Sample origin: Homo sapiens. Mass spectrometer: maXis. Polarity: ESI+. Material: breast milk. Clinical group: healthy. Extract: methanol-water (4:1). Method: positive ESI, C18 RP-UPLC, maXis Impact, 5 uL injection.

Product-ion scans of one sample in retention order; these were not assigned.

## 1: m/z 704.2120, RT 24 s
ms2 = {163.060: 1111, 362.096: 2539, 365.105: 10000, 366.109: 565}

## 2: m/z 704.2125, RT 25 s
ms2 = {145.049: 425, 163.060: 1080, 325.113: 472, 362.096: 2246, 365.105: 10000, 366.110: 559}

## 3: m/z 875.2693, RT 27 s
ms2 = {353.092: 452, 362.097: 10000, 363.099: 1005, 533.153: 1373}

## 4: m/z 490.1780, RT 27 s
ms2 = {84.044: 484, 84.083: 468, 91.036: 505, 102.056: 1559, 127.040: 1473, 129.057: 488, 130.049: 7354, 145.047: 616, 147.074: 1230, 148.061: 10000, 163.060: 908, 164.064: 410, 166.085: 688, 264.125: 1589, 282.133: 542, 292.119: 1250, 293.120: 481, 310.131: 2778, 318.656: 437, 365.097: 474, 472.174: 651}

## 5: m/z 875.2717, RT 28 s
ms2 = {353.093: 550, 362.097: 10000, 363.100: 1000, 533.156: 1158, 533.654: 529}

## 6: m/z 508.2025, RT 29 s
ms2 = {120.081: 10000, 121.082: 739, 131.047: 486, 145.048: 448, 149.061: 460, 166.086: 7627, 167.090: 910, 365.104: 1636}

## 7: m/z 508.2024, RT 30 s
ms2 = {120.081: 10000, 121.085: 817, 149.061: 793, 166.086: 6504, 365.106: 483}

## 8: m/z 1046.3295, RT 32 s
ms2 = {163.059: 619, 325.110: 1053, 343.119: 765, 362.096: 10000, 363.098: 1010, 365.105: 2261, 533.158: 4495, 533.656: 1777, 534.155: 540}

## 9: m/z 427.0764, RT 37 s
ms2 = {138.051: 695, 143.002: 1416, 144.975: 810, 161.013: 797, 170.993: 1110, 177.009: 1511, 185.012: 1130, 189.010: 1913, 195.022: 831, 198.971: 837, 200.998: 674, 201.018: 660, 219.022: 1968, 237.025: 1096, 246.083: 660, 249.072: 695, 255.039: 797, 261.027: 2927, 265.051: 837, 279.038: 10000, 321.051: 1260, 423.020: 681}

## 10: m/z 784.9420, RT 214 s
ms2 = {110.073: 2722, 169.133: 10000, 197.130: 5464, 211.143: 1917, 230.113: 3040, 252.106: 3171, 280.164: 3735, 282.184: 3159, 297.190: 1678, 298.175: 3906, 334.187: 2083, 398.243: 1646, 408.227: 2922, 415.255: 1824, 426.235: 6304, 448.230: 3245, 520.803: 1758, 577.815: 2664, 578.328: 2927, 682.880: 2458, 729.402: 4045, 784.943: 8257}

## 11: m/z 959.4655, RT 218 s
ms2 = {183.151: 2067, 189.124: 897, 211.143: 3369, 212.148: 446, 286.176: 10000, 287.180: 1069, 522.796: 424, 729.380: 474, 858.403: 647, 858.907: 865, 886.803: 472}

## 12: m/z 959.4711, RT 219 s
ms2 = {169.138: 563, 171.115: 764, 183.148: 2888, 184.155: 699, 186.090: 459, 189.121: 847, 197.127: 588, 211.143: 2795, 212.143: 728, 286.176: 10000, 287.185: 1001, 288.190: 510, 385.243: 621, 386.240: 477, 523.297: 735, 680.301: 667, 730.085: 466, 788.371: 524, 858.646: 578, 858.894: 456, 904.950: 664, 912.435: 484}

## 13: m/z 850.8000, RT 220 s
ms2 = {169.133: 6948, 183.150: 6855, 197.127: 5898, 199.180: 6484, 211.144: 8760, 227.178: 5229, 280.166: 8516, 282.179: 8613, 298.176: 5547, 448.231: 7925, 456.284: 4688, 464.223: 4844, 522.793: 10000, 523.291: 4832, 589.319: 6201, 689.880: 4688, 729.406: 8691, 740.367: 4744, 763.411: 8579, 764.411: 5054, 804.434: 4912, 834.452: 5981}

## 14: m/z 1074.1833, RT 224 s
ms2 = {183.149: 2111, 189.121: 945, 211.152: 807, 212.147: 649, 286.178: 10000, 287.177: 1614, 287.213: 688, 302.176: 764, 385.246: 1031, 386.252: 559, 499.227: 501, 765.822: 540, 845.743: 759, 846.074: 678, 846.957: 616, 876.036: 521, 896.387: 635, 897.083: 544, 979.135: 888, 979.787: 822, 1026.952: 492, 1069.927: 549}

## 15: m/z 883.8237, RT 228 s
ms2 = {136.075: 4541, 169.133: 6021, 183.149: 6953, 197.129: 6050, 199.180: 6479, 205.119: 6494, 211.145: 5859, 227.176: 4624, 230.114: 6772, 252.108: 4919, 280.167: 7778, 341.218: 4934, 448.233: 5938, 572.332: 9048, 572.831: 6768, 589.319: 5830, 729.403: 8198, 753.407: 5410, 753.910: 4517, 804.438: 5337, 862.476: 10000, 863.480: 4675}

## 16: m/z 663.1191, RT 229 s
ms2 = {110.072: 3428, 136.077: 5483, 169.133: 4980, 183.148: 4717, 197.130: 3777, 199.181: 10000, 205.116: 5166, 211.144: 4163, 227.176: 4722, 252.109: 6855, 280.167: 4390, 282.181: 2411, 334.188: 3269, 341.217: 2925, 351.209: 2534, 365.203: 3062, 379.170: 2354, 448.227: 4626, 449.232: 2411, 540.792: 2433, 577.309: 2983, 578.268: 3611}

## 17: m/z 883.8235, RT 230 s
ms2 = {136.076: 5454, 169.133: 9619, 183.149: 7944, 197.128: 5552, 199.181: 7402, 205.118: 8208, 211.143: 6011, 227.175: 5469, 230.115: 5171, 252.109: 5112, 280.166: 10000, 282.181: 6108, 298.176: 5601, 365.206: 6021, 413.733: 4819, 426.234: 6143, 448.230: 6636, 540.794: 4705, 572.328: 9614, 729.402: 8062, 804.436: 5200, 862.479: 9092}

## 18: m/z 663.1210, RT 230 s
ms2 = {110.072: 7842, 136.074: 3728, 159.110: 2356, 169.133: 4438, 183.151: 3381, 199.179: 10000, 205.116: 3721, 227.176: 3931, 252.110: 5234, 280.164: 3354, 282.178: 2427, 298.178: 3291, 308.183: 2812, 334.192: 2356, 341.217: 3748, 379.175: 2595, 420.234: 2673, 448.226: 5864, 464.225: 4585, 519.269: 3396, 540.793: 2673, 578.271: 2925}

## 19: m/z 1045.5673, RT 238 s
ms2 = {110.071: 2654, 132.077: 5620, 197.128: 4324, 211.146: 3093, 243.109: 10000, 280.165: 4656, 372.152: 7866, 426.234: 5747, 485.233: 4753, 572.838: 3362, 598.317: 5142, 645.339: 2959, 687.887: 2922, 701.378: 3777, 729.406: 2871, 782.912: 4812, 783.414: 3311, 785.437: 4045, 785.941: 2727, 862.479: 6919, 881.472: 2903, 987.010: 3191}

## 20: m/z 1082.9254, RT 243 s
ms2 = {169.133: 5254, 183.150: 4592, 197.129: 6338, 280.166: 6821, 298.176: 4302, 356.194: 5786, 372.153: 4216, 415.256: 4827, 426.236: 10000, 448.229: 4526, 485.234: 7231, 572.324: 6841, 572.834: 5278, 711.406: 5649, 729.397: 4644, 757.918: 4702, 784.940: 6948, 785.451: 6738, 839.450: 5688, 839.951: 4592, 862.473: 9341, 863.477: 5381}

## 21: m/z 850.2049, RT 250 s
ms2 = {110.072: 1830, 132.078: 2954, 167.082: 1760, 182.153: 1515, 183.148: 2479, 199.182: 10000, 211.145: 1501, 212.106: 1746, 227.179: 4092, 228.178: 2074, 230.111: 1466, 243.109: 2947, 243.137: 1473, 325.184: 1460, 336.171: 1858, 341.214: 2158, 372.151: 1663, 448.229: 1976, 450.200: 1676, 752.045: 1543, 784.770: 1794, 821.750: 1453}

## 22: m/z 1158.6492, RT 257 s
ms2 = {199.180: 5879, 227.175: 10000, 280.166: 3252, 298.177: 2698, 415.251: 2615, 426.235: 2893, 454.300: 3486, 572.333: 3699, 711.401: 3301, 784.945: 5786, 785.445: 4419, 862.474: 4617, 863.475: 2617, 866.478: 2852, 952.534: 3784, 953.038: 2737, 953.537: 2610, 1090.613: 2656, 1143.652: 8267, 1144.654: 5933, 1145.646: 3069, 1158.662: 7012}

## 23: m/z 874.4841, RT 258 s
ms2 = {110.070: 1486, 136.077: 1368, 169.135: 1616, 183.149: 3281, 199.179: 10000, 205.118: 1755, 227.176: 7734, 243.105: 1298, 252.109: 1908, 263.137: 1274, 280.167: 2128, 282.181: 1539, 298.175: 1836, 448.227: 2010, 485.231: 2253, 572.324: 1948, 572.825: 1481, 598.315: 1194, 694.369: 1298, 729.401: 1338, 777.420: 1198, 862.488: 1885}

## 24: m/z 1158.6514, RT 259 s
ms2 = {197.129: 2566, 199.180: 5889, 211.143: 2881, 227.176: 10000, 243.113: 2136, 356.193: 2174, 415.256: 3323, 485.237: 2515, 598.325: 2959, 666.369: 2234, 711.406: 2328, 784.941: 2932, 785.444: 3169, 824.487: 2407, 862.475: 6211, 863.481: 2900, 952.535: 3054, 953.045: 2954, 1051.105: 2162, 1143.645: 6948, 1144.649: 4639, 1158.652: 5137}

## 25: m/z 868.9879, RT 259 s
ms2 = {169.134: 3777, 183.151: 5342, 197.130: 3425, 199.178: 7197, 205.119: 5591, 211.146: 4099, 227.176: 10000, 230.116: 6816, 252.109: 4429, 280.165: 8901, 298.180: 4131, 341.215: 2822, 365.206: 4580, 426.237: 2847, 448.225: 3989, 470.272: 2932, 485.235: 4058, 598.319: 2720, 691.355: 3540, 729.403: 6196, 862.474: 4265, 863.477: 3821}

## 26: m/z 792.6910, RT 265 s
ms2 = {129.103: 3118, 212.092: 6157, 217.133: 5098, 226.119: 8657, 226.154: 4390, 229.118: 9604, 245.126: 2695, 246.144: 2445, 339.204: 3242, 357.174: 2598, 444.237: 2512, 507.223: 10000, 508.222: 3105, 555.312: 2340, 631.378: 2539, 640.385: 6177, 640.877: 4099, 668.397: 2722, 725.447: 3625, 753.445: 4924, 762.439: 4292, 762.949: 2939}

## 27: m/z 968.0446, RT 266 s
ms2 = {136.079: 4705, 169.135: 6001, 197.129: 10000, 211.144: 7251, 226.120: 7607, 230.111: 6885, 252.107: 5566, 280.168: 8091, 325.183: 5742, 339.195: 6143, 396.228: 5010, 426.230: 7100, 495.293: 7393, 603.340: 5176, 608.365: 6343, 716.421: 4316, 721.465: 6025, 729.398: 4446, 730.414: 4446, 763.405: 7393, 764.413: 6074, 834.540: 4634}

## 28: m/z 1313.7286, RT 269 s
ms2 = {197.128: 2983, 214.152: 2053, 268.167: 2456, 325.188: 10000, 367.233: 2084, 396.224: 8345, 509.312: 4338, 510.313: 2351, 566.333: 3118, 622.387: 4126, 623.393: 2087, 679.423: 2847, 693.424: 2333, 735.914: 1930, 763.407: 3547, 792.500: 3442, 905.579: 2720, 1044.589: 2720, 1045.583: 2421, 1257.032: 3716, 1257.362: 2079, 1313.733: 7583}

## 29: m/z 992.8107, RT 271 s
ms2 = {169.133: 4087, 197.129: 10000, 205.118: 2448, 211.144: 2529, 280.165: 6177, 282.180: 2588, 298.178: 4163, 325.188: 5425, 396.219: 3047, 426.242: 3408, 448.233: 3013, 509.311: 2646, 523.297: 2167, 572.331: 5942, 608.373: 2991, 615.362: 2258, 622.388: 3477, 623.387: 2927, 659.891: 2539, 721.453: 2448, 729.398: 3359, 863.474: 3547}

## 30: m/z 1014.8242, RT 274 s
ms2 = {143.118: 3894, 169.133: 9414, 171.112: 3342, 183.147: 2676, 197.129: 8647, 205.117: 5063, 211.145: 2920, 230.112: 3245, 268.163: 3835, 280.165: 5103, 325.188: 10000, 396.223: 9419, 426.234: 3716, 448.231: 5132, 509.313: 5195, 572.329: 4268, 572.830: 4312, 622.393: 4541, 729.403: 3914, 730.405: 2888, 862.475: 5464, 863.480: 3052}

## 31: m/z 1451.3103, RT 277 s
ms2 = {164.105: 1636, 183.153: 1066, 200.132: 1234, 226.118: 2303, 277.190: 7231, 285.216: 1084, 305.186: 10000, 306.187: 1733, 323.192: 1066, 453.243: 2581, 515.321: 5952, 516.323: 2869, 862.481: 1252, 1436.777: 1066, 1437.070: 3757, 1437.324: 3967, 1437.408: 1075, 1437.551: 8472, 1437.803: 5562, 1438.068: 3027, 1438.306: 1794, 1438.562: 1860}

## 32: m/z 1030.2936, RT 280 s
ms2 = {101.073: 4106, 157.134: 4297, 183.148: 3381, 185.127: 3579, 197.129: 3625, 211.145: 2612, 226.117: 10000, 233.127: 2683, 261.123: 2191, 280.166: 3843, 323.170: 4961, 325.187: 2343, 354.176: 8750, 408.230: 2343, 620.379: 2322, 663.398: 2915, 711.073: 2257, 729.396: 3455, 763.403: 3730, 889.529: 3374, 890.018: 2861, 905.488: 2322}

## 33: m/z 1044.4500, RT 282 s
ms2 = {169.133: 2625, 183.149: 3435, 185.128: 4170, 197.128: 2976, 205.118: 3127, 211.143: 3718, 226.118: 7129, 243.143: 3298, 280.166: 2378, 282.181: 2180, 298.174: 2184, 323.170: 2678, 354.177: 10000, 453.246: 4041, 552.311: 2607, 572.328: 3071, 620.372: 2922, 812.440: 2228, 862.473: 3052, 889.515: 2817, 890.019: 2576, 1038.626: 2515}

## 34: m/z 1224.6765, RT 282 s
ms2 = {169.133: 2676, 183.151: 4304, 185.128: 10000, 211.144: 3997, 226.118: 8486, 226.155: 3887, 280.170: 2183, 282.181: 3638, 298.213: 5879, 323.168: 6172, 354.179: 4460, 415.249: 2688, 426.234: 2063, 620.378: 3018, 727.905: 3313, 784.950: 3638, 785.450: 2404, 862.481: 3677, 905.485: 2773, 1143.645: 4624, 1144.650: 2854, 1173.148: 2108}

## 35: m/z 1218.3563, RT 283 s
ms2 = {169.134: 3472, 183.149: 3069, 185.128: 8159, 205.120: 3564, 211.145: 4172, 226.119: 5312, 280.165: 3789, 282.182: 3411, 298.211: 3708, 323.171: 4050, 354.177: 3987, 408.224: 3682, 426.235: 5195, 572.327: 5659, 572.832: 3169, 729.402: 3025, 784.937: 4424, 785.446: 5005, 862.474: 4480, 890.027: 3428, 1143.650: 10000, 1144.654: 6143}

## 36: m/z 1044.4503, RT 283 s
ms2 = {136.074: 2595, 183.149: 4431, 185.129: 4275, 197.128: 3550, 205.117: 2776, 211.142: 3503, 226.118: 9800, 233.127: 3042, 243.145: 4011, 298.215: 2812, 323.171: 3323, 354.176: 10000, 453.245: 3276, 572.327: 2786, 604.332: 2639, 620.372: 2966, 729.407: 2869, 862.475: 3240, 889.523: 3413, 905.487: 3110, 1038.119: 2969, 1038.623: 3330}

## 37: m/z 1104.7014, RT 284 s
ms2 = {183.148: 4180, 211.144: 4460, 226.117: 10000, 233.128: 2445, 268.165: 3743, 318.143: 2391, 340.161: 4336, 367.235: 2363, 410.237: 3394, 437.216: 2098, 453.247: 2808, 465.213: 2131, 473.240: 2573, 566.329: 3191, 578.296: 2178, 776.467: 2109, 889.539: 2079, 973.495: 2450, 973.996: 3103, 1071.555: 4001, 1072.055: 4434, 1072.562: 2976}

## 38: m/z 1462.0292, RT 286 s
ms2 = {183.149: 2786, 185.127: 10000, 211.144: 3223, 226.119: 2213, 226.155: 2742, 282.180: 2869, 298.209: 6694, 323.172: 5869, 324.170: 2128, 395.264: 3438, 438.309: 1719, 620.378: 3379, 727.913: 1830, 784.442: 1949, 1402.387: 2467, 1402.578: 4333, 1402.788: 4739, 1402.986: 4509, 1403.201: 4885, 1403.390: 4141, 1403.595: 2188, 1462.017: 3293}

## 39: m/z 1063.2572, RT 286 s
ms2 = {115.088: 771, 136.083: 592, 183.148: 870, 185.126: 579, 198.124: 1686, 211.143: 579, 226.118: 7026, 227.121: 1168, 244.127: 672, 248.126: 667, 257.125: 733, 323.166: 532, 327.169: 1000, 345.176: 10000, 346.179: 1617, 354.176: 573, 408.262: 523, 436.255: 1595, 452.283: 1022, 598.306: 708, 780.417: 1094, 1049.550: 739}

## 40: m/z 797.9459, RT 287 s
ms2 = {110.070: 1335, 115.085: 1294, 120.079: 1389, 183.149: 1980, 187.143: 1208, 198.123: 4917, 211.141: 3669, 217.132: 1898, 226.119: 10000, 227.114: 1544, 230.115: 1237, 231.097: 2190, 245.127: 2009, 248.123: 1746, 323.172: 1331, 345.175: 6387, 346.181: 2334, 436.253: 1923, 444.235: 1290, 507.226: 1450, 508.227: 1447, 614.300: 1224}

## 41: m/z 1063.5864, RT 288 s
ms2 = {169.137: 991, 183.149: 1004, 198.124: 1932, 211.145: 1569, 226.117: 5601, 227.118: 1317, 230.114: 1475, 231.092: 1211, 242.146: 1091, 323.170: 1154, 327.170: 997, 328.141: 1381, 345.176: 10000, 346.177: 1801, 408.252: 1010, 436.254: 1775, 535.337: 1204, 598.311: 1110, 639.821: 1022, 648.355: 1085, 684.571: 960, 697.371: 916}

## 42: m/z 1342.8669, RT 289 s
ms2 = {169.100: 7910, 226.117: 5635, 261.123: 4565, 268.164: 5347, 318.141: 4661, 340.166: 4526, 367.232: 5986, 410.242: 10000, 437.218: 5146, 465.215: 5435, 473.239: 4729, 566.329: 5454, 578.293: 5454, 584.302: 5972, 584.814: 4631, 671.394: 5522, 682.367: 6631, 683.361: 4824, 889.551: 6646, 976.563: 5044, 1127.148: 4526, 1167.611: 6343}

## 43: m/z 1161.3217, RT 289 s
ms2 = {136.075: 3279, 169.096: 3174, 183.149: 7471, 198.125: 3660, 211.143: 7646, 226.118: 10000, 233.126: 2798, 261.121: 2473, 268.165: 2974, 315.204: 3555, 340.182: 3972, 367.233: 2639, 410.240: 5312, 436.257: 2542, 453.240: 3831, 473.239: 3022, 480.316: 3154, 566.327: 3713, 578.297: 2769, 717.883: 2427, 889.545: 2861, 1013.531: 2524}

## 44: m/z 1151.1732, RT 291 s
ms2 = {183.149: 5825, 198.126: 2947, 211.145: 2864, 226.118: 10000, 233.126: 2803, 245.128: 4624, 268.163: 3435, 318.144: 3213, 340.159: 2937, 345.179: 2186, 367.240: 2585, 410.239: 2791, 437.218: 2194, 453.242: 3970, 473.238: 3669, 566.327: 2384, 584.304: 4868, 584.803: 2712, 677.391: 2488, 776.467: 2546, 788.430: 2546, 942.489: 2651}

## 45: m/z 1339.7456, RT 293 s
ms2 = {101.073: 1049, 197.133: 750, 198.121: 1032, 211.140: 988, 226.120: 6079, 248.121: 1013, 268.164: 709, 323.172: 859, 327.170: 968, 328.162: 747, 345.177: 10000, 346.183: 660, 436.257: 2253, 438.307: 834, 555.310: 930, 556.314: 831, 565.299: 737, 566.334: 737, 584.813: 827, 780.420: 1622, 781.435: 901, 862.477: 753}

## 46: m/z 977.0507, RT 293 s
ms2 = {101.071: 1270, 110.072: 796, 183.151: 3210, 198.125: 1935, 199.106: 803, 200.135: 796, 211.145: 2499, 226.118: 10000, 227.118: 2058, 323.172: 2358, 328.150: 1533, 345.177: 7979, 346.176: 1960, 408.258: 1740, 436.254: 3252, 438.236: 1421, 507.243: 1078, 598.299: 857, 599.306: 1121, 640.375: 861, 697.364: 1082, 780.416: 2156}

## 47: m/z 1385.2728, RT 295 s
ms2 = {115.087: 700, 198.121: 1175, 226.120: 4929, 227.121: 875, 248.126: 687, 251.147: 674, 323.174: 873, 345.176: 10000, 346.179: 2015, 408.263: 752, 436.255: 3601, 437.259: 801, 438.232: 1923, 555.319: 1290, 556.318: 700, 572.333: 670, 640.384: 592, 780.425: 3601, 781.428: 1242, 893.985: 583, 1133.637: 598, 1385.266: 2405}

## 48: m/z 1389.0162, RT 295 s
ms2 = {226.118: 6475, 227.123: 1052, 230.110: 634, 323.172: 881, 327.170: 944, 339.202: 637, 345.177: 10000, 346.180: 1120, 408.260: 1019, 436.254: 2347, 437.255: 1029, 555.315: 1553, 556.322: 1223, 598.309: 699, 697.366: 616, 780.423: 3347, 781.433: 1145, 1384.765: 602, 1385.008: 782, 1385.274: 616, 1385.547: 999, 1386.020: 1042}

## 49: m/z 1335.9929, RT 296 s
ms2 = {129.102: 842, 183.149: 1051, 197.127: 687, 198.124: 640, 226.116: 4021, 227.100: 778, 231.099: 602, 248.126: 605, 327.163: 1370, 328.162: 637, 345.180: 10000, 346.179: 1150, 408.261: 609, 436.258: 3538, 438.323: 623, 454.254: 690, 503.257: 673, 555.331: 1556, 556.330: 623, 713.364: 687, 780.419: 2874, 781.432: 1122}

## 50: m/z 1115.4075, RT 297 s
ms2 = {101.072: 1092, 110.070: 1041, 183.150: 2747, 198.121: 1135, 211.144: 3530, 226.119: 8882, 227.125: 1179, 228.136: 984, 230.113: 1179, 231.094: 1021, 245.129: 1061, 327.173: 1271, 339.202: 1213, 345.177: 10000, 346.182: 1621, 436.259: 3203, 470.246: 1304, 507.222: 1708, 555.310: 1597, 640.373: 1112, 640.876: 1064, 780.423: 1213}

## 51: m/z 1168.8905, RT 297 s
ms2 = {183.152: 1573, 198.123: 1307, 226.118: 5884, 227.124: 842, 268.126: 938, 309.154: 747, 323.172: 1921, 327.162: 1207, 345.176: 10000, 346.180: 1354, 358.177: 910, 399.230: 1252, 408.257: 753, 436.256: 3860, 437.256: 1862, 452.286: 801, 507.229: 756, 555.306: 1234, 624.368: 889, 713.367: 767, 780.424: 2136, 781.431: 750}

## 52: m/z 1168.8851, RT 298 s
ms2 = {110.072: 1471, 183.149: 3972, 197.128: 1460, 198.125: 1556, 211.145: 3013, 226.118: 10000, 226.154: 2734, 245.130: 1499, 286.137: 1763, 323.169: 3276, 327.163: 1635, 345.178: 8999, 381.213: 1549, 436.253: 6104, 493.274: 1685, 507.222: 1499, 511.286: 1410, 555.311: 1816, 624.373: 2416, 713.365: 1495, 780.418: 2712, 1059.618: 1699}

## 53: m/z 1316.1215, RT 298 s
ms2 = {169.131: 627, 183.152: 683, 198.121: 974, 211.145: 1227, 226.117: 2781, 323.170: 1683, 341.182: 950, 345.175: 732, 354.179: 1277, 367.231: 622, 426.235: 637, 436.251: 1164, 438.235: 10000, 439.239: 2590, 511.288: 925, 552.322: 566, 572.825: 620, 598.310: 608, 624.363: 556, 671.389: 598, 862.465: 828, 1143.649: 974}

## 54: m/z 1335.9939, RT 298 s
ms2 = {183.146: 1807, 197.124: 1562, 211.146: 1129, 226.117: 8525, 227.124: 1691, 245.128: 1138, 247.109: 1332, 323.170: 1295, 345.176: 10000, 346.175: 2632, 354.175: 1558, 408.259: 1571, 436.254: 5024, 438.303: 1207, 470.243: 1189, 507.219: 1649, 555.315: 2207, 556.311: 1383, 624.374: 1617, 780.421: 4106, 781.424: 1838, 1059.638: 1143}

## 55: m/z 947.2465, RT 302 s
ms2 = {115.086: 1738, 136.075: 1272, 169.133: 1630, 183.149: 5205, 197.129: 1148, 198.125: 2600, 211.144: 2769, 217.137: 1149, 226.118: 10000, 227.118: 1112, 233.128: 1213, 245.131: 1620, 261.121: 1128, 323.172: 1802, 327.167: 1456, 339.201: 1399, 354.183: 1462, 436.255: 1888, 453.244: 1853, 507.219: 1192, 578.297: 1263, 624.372: 1342}

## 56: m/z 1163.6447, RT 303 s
ms2 = {183.149: 3154, 198.124: 1428, 211.144: 3601, 226.119: 10000, 268.129: 1464, 286.140: 1666, 309.155: 1355, 323.173: 2964, 327.165: 2144, 345.178: 8750, 346.179: 1296, 354.176: 1512, 381.210: 1503, 436.255: 4075, 507.222: 1407, 511.290: 2542, 555.318: 1460, 598.304: 1376, 624.375: 1375, 697.361: 1464, 780.424: 2351, 905.481: 1375}

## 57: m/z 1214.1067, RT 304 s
ms2 = {183.147: 3928, 197.126: 1447, 198.126: 2268, 203.122: 1490, 211.144: 3521, 226.118: 10000, 227.120: 2666, 309.155: 1437, 323.173: 2690, 354.180: 1600, 410.236: 1483, 436.256: 3589, 438.230: 3765, 439.237: 1641, 453.238: 1467, 470.243: 1329, 511.287: 1891, 572.316: 1293, 598.296: 1681, 624.376: 2175, 625.372: 1520, 1143.623: 1520}

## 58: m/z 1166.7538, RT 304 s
ms2 = {183.149: 5049, 197.130: 1561, 198.123: 1758, 211.144: 4023, 226.119: 10000, 227.120: 1753, 268.129: 1595, 323.174: 2866, 327.164: 2639, 339.201: 1788, 345.178: 7461, 354.175: 1803, 381.212: 2075, 436.253: 5522, 453.241: 1517, 470.243: 2299, 511.289: 2030, 598.300: 2544, 624.371: 2842, 697.368: 1779, 780.424: 1709, 862.477: 1550}

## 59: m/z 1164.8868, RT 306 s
ms2 = {183.148: 5068, 197.128: 1554, 198.123: 1377, 211.145: 3345, 217.134: 1407, 226.118: 10000, 323.172: 2610, 327.165: 2256, 339.200: 1764, 345.176: 2286, 354.175: 1959, 436.255: 4277, 437.254: 1350, 470.243: 2482, 507.221: 1388, 511.288: 1453, 598.297: 2388, 624.370: 2181, 697.365: 1545, 784.945: 1320, 1059.614: 1281, 1143.647: 1398}

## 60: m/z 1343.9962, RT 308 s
ms2 = {84.043: 1013, 226.119: 4170, 309.157: 1256, 323.174: 2325, 327.165: 1316, 339.161: 873, 341.180: 1200, 399.230: 999, 411.233: 1139, 436.250: 2283, 438.231: 10000, 439.234: 2856, 440.231: 878, 507.227: 1919, 511.287: 1204, 549.335: 938, 552.304: 878, 624.368: 1508, 697.371: 1476, 721.430: 999, 1059.602: 1456, 1143.645: 1097}

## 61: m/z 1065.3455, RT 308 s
ms2 = {169.133: 1777, 183.148: 4307, 197.128: 2250, 203.120: 2607, 211.144: 3257, 226.118: 10000, 226.155: 1631, 227.122: 1541, 309.154: 1978, 323.167: 2856, 327.167: 2059, 339.201: 1641, 354.176: 2708, 436.255: 2917, 452.283: 1493, 470.242: 2240, 511.286: 1659, 598.303: 1644, 624.368: 2581, 625.368: 1394, 697.363: 1841, 946.532: 1437}

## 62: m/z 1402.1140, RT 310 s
ms2 = {110.074: 1829, 155.114: 2092, 183.150: 3875, 211.145: 3369, 226.118: 10000, 227.120: 3535, 231.118: 1880, 309.154: 1777, 323.175: 3577, 327.165: 3982, 328.166: 1840, 436.255: 5874, 470.240: 2649, 487.264: 1953, 511.286: 3586, 512.288: 2603, 598.302: 2184, 624.367: 2339, 697.370: 1819, 1059.616: 2267, 1060.621: 2153, 1137.129: 1808}

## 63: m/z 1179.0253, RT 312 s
ms2 = {101.069: 1495, 136.074: 1522, 183.147: 4312, 187.143: 1960, 197.130: 1960, 203.121: 1996, 211.142: 3711, 226.120: 10000, 309.151: 1482, 323.172: 2382, 327.164: 1710, 339.197: 1499, 354.170: 2229, 436.259: 3604, 470.244: 1862, 507.220: 1616, 511.285: 2878, 598.294: 1705, 624.366: 2622, 625.369: 1840, 697.375: 1768, 1143.651: 1759}
